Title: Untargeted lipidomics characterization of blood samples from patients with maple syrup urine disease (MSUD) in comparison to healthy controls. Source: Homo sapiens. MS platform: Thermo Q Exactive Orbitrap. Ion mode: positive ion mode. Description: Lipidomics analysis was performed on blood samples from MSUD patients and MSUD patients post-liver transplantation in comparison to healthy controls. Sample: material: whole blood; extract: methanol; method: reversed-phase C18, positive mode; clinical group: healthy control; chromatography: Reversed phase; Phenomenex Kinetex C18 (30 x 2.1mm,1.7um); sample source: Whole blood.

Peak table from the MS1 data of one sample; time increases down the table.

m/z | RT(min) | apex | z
562.9301 | 4.54 | 2.1e4 | -
602.4289 | 4.54 | 1.9e4 | -
672.5436 | 4.54 | 1.9e4 | -
277.1285 | 4.54 | 1.8e4 | -
306.1551 | 4.54 | 1.6e4 | -
852.8016 | 4.56 | 1.8e4 | -
208.1336 | 4.56 | 1.7e4 | -
391.3112 | 4.60 | 1.5e4 | -
825.7739 | 4.62 | 2.5e4 | -
590.3911 | 4.62 | 2.2e4 | -
457.3209 | 4.65 | 3.5e4 | -
161.1539 | 4.65 | 2.2e4 | -
413.2668 | 4.67 | 7.9e4 | -
290.0819 | 4.67 | 5.8e4 | -
443.3056 | 4.67 | 5.7e4 | -
591.3882 | 4.67 | 3.2e4 | -
470.3508 | 4.67 | 2.8e4 | -
771.6029 | 4.67 | 2.6e4 | -
646.4547 | 4.67 | 2.5e4 | -
966.6941 | 4.67 | 1.9e4 | -
276.1447 | 4.67 | 1.8e4 | -
228.0201 | 4.67 | 1.6e4 | -
429.2899 | 4.69 | 6.0e4 | -
452.3954 | 4.69 | 2.1e4 | -
206.1028 | 4.69 | 1.7e4 | -
144.1750 | 4.69 | 1.6e4 | -
204.0201 | 4.71 | 2.9e4 | -
343.2957 | 4.73 | 1.5e5 | -
516.2093 | 4.73 | 9.1e4 | 1
371.3264 | 4.73 | 5.0e4 | -
271.0510 | 4.73 | 3.4e4 | -
536.3908 | 4.73 | 2.9e4 | -
550.6292 | 4.73 | 2.7e4 | -
580.4175 | 4.73 | 2.5e4 | -
158.1736 | 4.73 | 2.4e4 | -
399.3589 | 4.73 | 2.4e4 | -
240.2281 | 4.73 | 2.3e4 | -
196.1578 | 4.73 | 2.2e4 | -
204.1234 | 4.73 | 2.0e4 | -
723.4661 | 4.73 | 2.0e4 | -
228.2100 | 4.73 | 1.9e4 | -
323.0979 | 4.76 | 3.0e5 | 1
256.1846 | 4.76 | 1.2e5 | -
340.1246 | 4.76 | 1.0e5 | -
360.1507 | 4.76 | 8.9e4 | -
332.3317 | 4.76 | 6.9e4 | -
262.1503 | 4.76 | 6.6e4 | -
430.3897 | 4.76 | 5.6e4 | -
304.3003 | 4.76 | 5.5e4 | -
402.3586 | 4.76 | 4.4e4 | -
326.3788 | 4.76 | 3.8e4 | -
212.1972 | 4.76 | 3.4e4 | -
146.1542 | 4.76 | 2.9e4 | -
360.3632 | 4.76 | 2.2e4 | -
668.6196 | 4.76 | 1.8e4 | -
199.0017 | 4.78 | 3.9e5 | -
132.1386 | 4.78 | 3.2e5 | -
139.9882 | 4.78 | 1.8e5 | -
200.0599 | 4.78 | 1.8e5 | -
235.2386 | 4.78 | 1.6e5 | -
200.9971 | 4.78 | 1.5e5 | -
361.0538 | 4.78 | 1.3e5 | -
260.1176 | 4.78 | 1.2e5 | -
219.0909 | 4.78 | 1.2e5 | -
279.1486 | 4.78 | 9.5e4 | -
249.2542 | 4.78 | 8.4e4 | -
202.0929 | 4.78 | 7.9e4 | -
263.1346 | 4.78 | 7.8e4 | -
218.0327 | 4.78 | 6.9e4 | -
199.9995 | 4.78 | 6.5e4 | -
261.1553 | 4.78 | 6.0e4 | -
186.0799 | 4.78 | 5.4e4 | -
221.1238 | 4.78 | 4.0e4 | -
487.3617 | 4.78 | 3.8e4 | -
547.3614 | 4.78 | 3.5e4 | -
635.4139 | 4.78 | 2.6e4 | -
441.2983 | 4.78 | 2.5e4 | -
679.4398 | 4.78 | 2.1e4 | -
385.3795 | 4.78 | 2.0e4 | -
414.2705 | 4.78 | 2.0e4 | -
184.0823 | 4.80 | 3.7e5 | -
261.1814 | 4.80 | 2.4e5 | -
181.0149 | 4.80 | 1.6e5 | -
284.3317 | 4.80 | 1.5e5 | 1
368.4259 | 4.80 | 1.4e5 | 1
331.2097 | 4.80 | 1.0e5 | -
365.1064 | 4.80 | 1.0e5 | -
339.1406 | 4.80 | 9.0e4 | -
342.3375 | 4.80 | 9.0e4 | -
141.9837 | 4.80 | 8.2e4 | -
225.1087 | 4.80 | 7.3e4 | -
150.1281 | 4.80 | 6.5e4 | -
366.3375 | 4.80 | 6.2e4 | -
371.1637 | 4.80 | 6.1e4 | -
164.1286 | 4.80 | 5.9e4 | -
357.1478 | 4.80 | 5.6e4 | -
443.3351 | 4.80 | 5.4e4 | -
181.0289 | 4.80 | 4.8e4 | -
241.0866 | 4.80 | 4.6e4 | -
368.3532 | 4.80 | 4.2e4 | -
